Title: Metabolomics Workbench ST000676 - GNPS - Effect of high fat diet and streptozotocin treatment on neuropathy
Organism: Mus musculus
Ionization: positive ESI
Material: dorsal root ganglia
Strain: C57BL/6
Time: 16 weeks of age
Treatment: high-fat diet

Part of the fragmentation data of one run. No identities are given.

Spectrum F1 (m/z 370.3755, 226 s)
mz <- c(58.0668, 59.0631, 69.0715, 88.1140, 233.1915, 254.2827, 310.3030, 312.3265, 314.3091, 314.3309, 324.3244, 325.3299, 338.3334, 352.3542, 352.3918, 353.3433, 370.3761)
intensity <- c(1, 10, 1, 1, 1, 1, 2, 5, 1, 1, 1, 4, 1, 11, 7, 6, 100)

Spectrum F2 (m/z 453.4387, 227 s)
mz <- c(59.0629, 88.1139, 95.0919, 102.1318, 128.9550, 161.0821, 173.1324, 418.3575, 435.4211, 436.3649, 453.4363)
intensity <- c(25, 7, 2, 2, 3, 2, 1, 2, 9, 4, 100)

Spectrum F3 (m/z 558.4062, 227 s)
mz <- c(102.1303, 457.2939, 541.3448, 558.4000)
intensity <- c(19, 5, 6, 100)

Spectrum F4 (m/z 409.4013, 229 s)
mz <- c(71.0875, 149.0232, 150.0264, 167.0344, 168.0369, 280.1631, 391.3431, 392.2899)
intensity <- c(4, 100, 55, 21, 8, 8, 12, 99)

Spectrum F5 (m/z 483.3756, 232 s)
mz <- c(59.0634, 88.1118, 89.0584, 89.0697, 102.1319, 133.0837, 163.1039, 340.2068, 341.3323, 363.2560, 370.2908, 370.3397, 396.3885, 423.2915, 423.3481, 425.3966, 447.4327, 448.4161, 465.4357, 465.4784, 466.3497, 466.4146, 474.8525, 474.8751)
intensity <- c(22, 3, 14, 3, 7, 8, 9, 55, 13, 21, 14, 14, 100, 7, 30, 7, 8, 30, 15, 31, 31, 77, 73, 34)

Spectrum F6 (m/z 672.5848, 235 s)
mz <- c(272.2954, 279.1537, 282.2798, 282.3127, 284.3310, 285.3317, 371.2091, 389.2935, 391.2937, 393.2959, 394.2875, 394.3202, 467.3803, 483.3683, 637.4590, 655.5071, 672.5851)
intensity <- c(4, 4, 27, 100, 52, 12, 3, 9, 5, 20, 6, 5, 5, 8, 8, 11, 44)

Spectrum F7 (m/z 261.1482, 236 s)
mz <- c(71.0845, 98.9756, 99.9769, 159.0321, 159.9974, 201.0266)
intensity <- c(9, 100, 51, 9, 4, 15)

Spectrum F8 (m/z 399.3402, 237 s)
mz <- c(57.0754, 59.0625, 88.1132, 88.1200, 101.0613, 102.1305, 123.0371, 129.0542, 175.0104, 175.0159, 199.0728, 267.1164, 274.9669, 298.3004, 317.1145, 338.9692, 338.9992, 339.3502, 381.3186, 381.3828, 382.3344, 382.3716)
intensity <- c(20, 12, 8, 16, 24, 30, 13, 14, 8, 31, 70, 15, 10, 26, 21, 75, 11, 22, 100, 24, 12, 35)

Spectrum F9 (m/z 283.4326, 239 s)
mz <- c(57.0761, 67.0569, 79.0560, 80.9750, 81.0684, 83.0901, 85.1067, 102.9715, 114.9598, 123.1235, 152.0444, 153.0280, 153.0957, 163.1201, 171.0265, 198.1198, 227.0879, 265.2710, 265.2825)
intensity <- c(10, 22, 8, 16, 12, 12, 13, 21, 100, 10, 22, 17, 11, 12, 12, 19, 41, 15, 7)

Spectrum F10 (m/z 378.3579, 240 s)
mz <- c(59.0627, 100.1114, 214.9534, 254.2752, 255.9847, 256.9635, 257.9713, 284.3314, 333.3194, 360.3275, 361.2410, 378.3558)
intensity <- c(11, 7, 4, 4, 4, 4, 4, 100, 7, 4, 4, 62)

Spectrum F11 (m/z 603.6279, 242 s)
mz <- c(284.3315, 415.3359, 527.3929, 603.6292)
intensity <- c(100, 3, 3, 48)

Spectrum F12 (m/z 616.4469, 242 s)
mz <- c(88.1136, 279.1616, 282.3093, 284.3320, 285.3342, 338.3582, 338.3817, 529.3411, 556.4257, 616.4486)
intensity <- c(11, 1, 1, 16, 2, 2, 1, 1, 1, 100)

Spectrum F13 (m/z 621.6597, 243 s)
mz <- c(284.3307, 338.3436)
intensity <- c(100, 15)

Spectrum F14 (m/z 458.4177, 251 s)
mz <- c(88.1133, 132.1407, 173.0452, 284.3314, 291.2336, 315.1860, 376.3422, 397.2953, 398.2790, 398.3018, 398.3478, 402.2231, 409.3405, 416.3383, 423.2961, 423.3335, 441.3192, 441.4007, 458.4155)
intensity <- c(77, 2, 2, 6, 4, 8, 3, 5, 7, 5, 3, 3, 6, 8, 3, 3, 23, 6, 100)

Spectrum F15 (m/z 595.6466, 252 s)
mz <- c(284.3304, 298.3098, 595.6459)
intensity <- c(100, 12, 20)

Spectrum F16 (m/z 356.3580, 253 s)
mz <- c(59.0642, 62.0637, 88.1157, 139.1050, 149.1347, 254.2814, 272.2556, 284.3362, 284.3466, 296.3259, 298.3035, 303.3062, 321.2713, 321.3087, 321.3207, 338.3504, 338.3773, 339.3252, 339.3462, 339.3673)
intensity <- c(54, 13, 11, 4, 14, 21, 8, 4, 11, 14, 58, 27, 9, 12, 15, 22, 68, 65, 100, 12)

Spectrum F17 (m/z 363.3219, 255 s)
mz <- c(59.0630, 95.0818, 109.0981, 121.0944, 123.0422, 139.0460, 149.0212, 153.0748, 154.9306, 163.1167, 177.1656, 225.1178, 237.1659, 242.9501, 251.0474, 280.1371, 280.1985, 280.9290, 296.2227, 303.3119, 310.2562, 318.2842, 327.2058, 328.2778, 345.3364, 345.3613, 346.2641, 346.3246, 363.3256)
intensity <- c(3, 1, 3, 2, 1, 1, 8, 3, 2, 2, 2, 1, 1, 1, 10, 1, 2, 2, 1, 1, 1, 4, 1, 2, 3, 3, 6, 3, 100)

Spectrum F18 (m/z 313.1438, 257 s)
mz <- c(91.0548, 149.0232, 205.0841, 254.2832, 257.2516, 271.3045, 295.2208, 313.1469)
intensity <- c(64, 100, 23, 9, 4, 5, 5, 24)

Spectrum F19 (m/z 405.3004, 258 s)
mz <- c(57.0727, 71.0879, 85.0999, 113.1366, 127.1000, 127.1499, 135.0839, 149.0235, 163.1134, 215.1507, 275.1696, 283.1924, 293.1775, 300.9510, 335.2065, 388.3439, 405.3041)
intensity <- c(5, 11, 5, 5, 2, 4, 2, 40, 2, 2, 5, 3, 9, 2, 2, 10, 100)

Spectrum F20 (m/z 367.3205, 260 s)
mz <- c(88.1134, 89.1173, 280.0977, 297.3347, 301.1378, 322.3064, 349.3313, 367.3198)
intensity <- c(31, 11, 2, 2, 1, 3, 5, 100)

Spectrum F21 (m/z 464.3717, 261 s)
mz <- c(74.1003, 88.1119, 270.3179, 284.3436, 419.3008, 447.3801, 447.4083, 464.3685)
intensity <- c(44, 3, 4, 3, 2, 8, 7, 100)

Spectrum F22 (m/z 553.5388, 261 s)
mz <- c(477.4784, 478.4644, 495.4891, 536.4726, 553.5345)
intensity <- c(26, 3, 100, 12, 32)

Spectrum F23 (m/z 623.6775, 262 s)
mz <- c(270.3109, 284.3337, 285.3167, 285.3346, 285.3453, 286.3117, 312.3274, 334.2415, 340.3566, 570.4614, 588.4496, 588.4650, 588.4941, 606.4902, 623.6735)
intensity <- c(5, 100, 8, 4, 4, 10, 46, 5, 61, 12, 4, 6, 8, 37, 48)

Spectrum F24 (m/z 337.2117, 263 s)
mz <- c(59.0631, 201.0548, 279.0914, 337.2138)
intensity <- c(100, 3, 6, 78)

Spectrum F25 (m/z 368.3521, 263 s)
mz <- c(84.0844, 88.1136, 112.0773, 282.3062, 284.3298, 306.3119, 310.3492, 323.3169, 350.3429, 350.3771, 368.3466)
intensity <- c(2, 5, 4, 3, 4, 2, 2, 2, 58, 29, 100)

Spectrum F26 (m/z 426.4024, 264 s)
mz <- c(59.0640, 88.1111, 123.1131, 137.1283, 138.0538, 282.3156, 338.3503, 339.3378, 339.3584, 349.3346, 350.3677, 352.3657, 366.3412, 367.3429, 368.3818, 391.2957, 391.3532, 391.3711, 391.3875, 408.4005, 408.4227, 409.3294, 409.3931, 409.4187, 426.4028)
intensity <- c(21, 2, 1, 1, 1, 2, 8, 10, 10, 8, 17, 4, 6, 4, 6, 6, 10, 3, 6, 4, 4, 7, 24, 4, 100)

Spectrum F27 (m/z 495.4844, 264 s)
mz <- c(284.3232, 301.1487, 349.3218, 411.9558, 413.2697, 436.2992, 437.4144, 477.2329, 477.4645, 495.4880)
intensity <- c(3, 5, 6, 3, 100, 4, 10, 8, 15, 97)

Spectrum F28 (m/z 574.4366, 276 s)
mz <- c(101.1084, 102.1289, 279.1591, 361.1941, 417.2556, 473.3183, 574.4377)
intensity <- c(1, 32, 2, 5, 5, 13, 100)

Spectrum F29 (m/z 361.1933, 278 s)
mz <- c(57.0721, 77.0385, 155.0273, 249.0668, 301.1461, 305.1298, 320.2886, 320.2994, 344.3233, 361.1925)
intensity <- c(1, 1, 3, 33, 2, 29, 2, 4, 2, 100)

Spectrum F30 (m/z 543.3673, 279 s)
mz <- c(71.0628, 123.1163, 483.0393, 508.3237, 543.3667)
intensity <- c(19, 1, 2, 6, 100)

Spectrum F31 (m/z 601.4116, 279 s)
mz <- c(87.0590, 129.1018, 365.3611, 584.4465, 601.4193)
intensity <- c(16, 72, 5, 2, 100)

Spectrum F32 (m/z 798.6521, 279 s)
mz <- c(326.2837, 326.3401, 361.1887, 391.2811, 417.2537, 473.3183, 780.5550, 798.6461)
intensity <- c(2, 54, 3, 8, 7, 16, 3, 100)

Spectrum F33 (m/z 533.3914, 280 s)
mz <- c(59.0638, 305.1280, 361.1933, 417.2548, 473.3137, 474.3243)
intensity <- c(4, 8, 34, 31, 100, 5)

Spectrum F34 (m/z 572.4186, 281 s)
mz <- c(99.0910, 100.1139, 249.0685, 305.1209, 361.1971, 414.2722, 417.2475, 425.3468, 473.3040, 473.3200, 572.4167)
intensity <- c(3, 9, 2, 1, 16, 9, 10, 4, 6, 10, 100)

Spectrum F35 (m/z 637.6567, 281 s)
mz <- c(298.3078, 299.3177, 300.3269, 312.3259, 326.2856, 326.3396, 326.3822, 509.1929, 565.2399, 621.3083, 637.6604)
intensity <- c(7, 3, 11, 5, 4, 100, 4, 3, 7, 39, 38)

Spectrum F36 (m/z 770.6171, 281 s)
mz <- c(298.3090, 361.1945, 417.2569, 473.3184, 770.6239)
intensity <- c(59, 3, 7, 19, 100)

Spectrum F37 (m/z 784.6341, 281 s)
mz <- c(361.1913, 417.2540, 473.3176, 784.6349)
intensity <- c(18, 30, 100, 77)

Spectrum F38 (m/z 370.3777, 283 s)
mz <- c(58.0680, 59.0631, 88.1142, 95.0900, 201.9683, 227.1283, 282.3173, 298.3139, 312.3276, 324.3141, 328.3004, 335.3271, 352.3139, 352.3564, 352.3870, 353.3414, 370.3776)
intensity <- c(1, 23, 1, 1, 3, 1, 15, 2, 11, 2, 1, 1, 2, 9, 8, 11, 100)

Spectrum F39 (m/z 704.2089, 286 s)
mz <- c(221.0885, 223.0581, 225.0648, 266.9958, 267.0089, 267.9953, 268.9975, 281.0470, 283.0494, 297.0760, 299.0778, 315.1036, 341.0103, 341.0227, 343.0156, 355.0631, 355.0909, 356.0640, 357.0657, 371.0768, 371.0963, 372.1080, 373.0979, 429.0790, 429.1024, 430.0825, 430.1097, 431.0847, 445.1169, 446.1117, 447.1142, 644.2925, 644.3032, 653.1307, 669.1652, 704.2131)
intensity <- c(2, 5, 2, 2, 2, 2, 2, 4, 4, 3, 7, 2, 2, 4, 8, 7, 3, 7, 18, 2, 13, 9, 17, 2, 4, 4, 2, 18, 4, 3, 24, 2, 3, 4, 12, 100)

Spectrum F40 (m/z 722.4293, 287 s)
mz <- c(59.0635, 101.1105, 102.1278, 133.0861, 184.0737, 270.3144, 291.2370, 607.5696, 621.3073, 621.3333, 662.3123, 664.4844, 705.4516, 705.4776, 705.5113, 722.4253)
intensity <- c(1, 3, 13, 1, 1, 1, 1, 2, 7, 1, 1, 1, 1, 5, 1, 100)
